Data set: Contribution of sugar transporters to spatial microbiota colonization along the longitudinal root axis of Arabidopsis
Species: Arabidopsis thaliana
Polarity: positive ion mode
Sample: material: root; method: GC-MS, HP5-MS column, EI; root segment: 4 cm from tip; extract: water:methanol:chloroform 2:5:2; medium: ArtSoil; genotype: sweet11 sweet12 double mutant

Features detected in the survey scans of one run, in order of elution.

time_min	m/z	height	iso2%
13.75	292.1	4.1e3	-
13.79	280.1	1.2e3	-
13.79	118.0	2.2e3	-
13.79	204.0	2.1e3	-
13.80	309.0	1.0e3	-
13.81	93.0	1.2e3	-
13.82	121.0	2.2e3	-
13.82	214.0	3.1e3	-
13.82	120.0	2.2e3	-
13.83	228.0	1.1e3	-
13.83	91.0	2.1e3	-
13.83	67.9	1.0e3	-
13.84	82.0	1.0e3	-
13.84	334.2	8.0e3	14
13.84	128.0	5.3e3	-
13.84	244.1	4.6e3	15
13.84	154.0	1.0e3	-
13.85	302.1	3.6e3	21
13.85	258.1	2.7e3	25
13.85	218.0	1.4e3	-
13.85	156.0	1.3e3	-
13.85	172.0	2.2e3	-
13.85	276.1	2.2e3	15
13.85	89.0	2.0e3	-
13.85	392.2	4.7e3	20
13.86	205.0	1.6e3	-
13.86	206.0	1.1e3	-
13.87	204.1	6.1e3	-
13.88	356.0	1.7e3	-
13.88	281.0	3.2e3	-
13.89	429.1	8.3e3	30
13.89	221.1	4.9e3	19
13.89	355.1	4.6e3	-
13.89	341.0	3.4e3	23
13.89	295.0	1.0e3	-
13.89	400.9	1.7e3	27
13.89	266.9	1.4e3	-
13.89	282.0	1.2e3	-
13.90	224.1	1.7e3	-
13.91	209.0	1.3e3	-
13.91	357.0	1.6e3	-
13.92	118.0	3.1e3	-
13.92	226.9	1.1e3	-
13.92	305.1	1.1e3	-
13.93	299.0	1.8e3	-
13.93	246.0	1.5e3	-
13.93	270.0	1.0e3	-
13.94	140.0	1.8e3	-
13.96	193.0	1.7e3	-
13.96	343.0	1.4e3	-
13.96	199.0	1.2e3	-
13.97	217.0	5.3e3	-
13.97	174.1	1.9e3	-
13.97	218.0	1.7e3	-
13.97	142.0	3.2e3	-
13.97	189.0	1.5e3	-
13.99	292.1	1.7e3	-
13.99	157.0	2.2e3	-
13.99	258.0	1.2e3	-
13.99	256.1	1.6e3	-
14.00	333.1	2.3e3	-
14.00	219.0	1.2e3	-
14.00	259.0	1.1e3	-
14.00	319.1	1.1e3	-
14.00	334.1	1.1e3	-
14.00	84.0	1.1e3	-
14.00	229.0	1.2e3	-
14.01	221.0	3.2e3	-
14.01	66.9	2.2e3	-
14.01	231.0	2.1e3	-
14.01	301.0	1.2e3	-
14.01	303.0	1.1e3	-
14.01	222.0	1.1e3	-
14.01	375.1	7.9e3	19
14.01	211.0	5.0e3	24
14.01	257.0	3.3e3	-
14.01	129.0	3.0e3	-
14.01	185.0	1.5e3	-
14.01	285.0	1.4e3	-
14.01	215.0	1.0e3	-
14.01	465.2	3.7e3	28
14.01	183.0	3.5e3	-
14.01	305.1	3.4e3	23
14.01	143.0	1.7e3	-
14.01	392.1	1.1e3	-
14.07	242.2	3.4e3	-
14.07	243.1	1.3e3	-
14.08	201.0	1.5e3	-
14.08	257.1	1.4e3	-
14.08	83.0	1.1e3	-
14.08	160.1	7.5e3	-
14.08	129.0	5.0e3	-
14.08	145.0	3.1e3	-
14.08	262.1	2.4e3	-
14.08	161.0	1.7e3	-
14.08	98.0	1.3e3	-
14.08	132.0	6.4e3	-
14.08	346.2	3.0e3	17
14.08	116.0	2.6e3	-
14.08	144.0	1.5e3	-
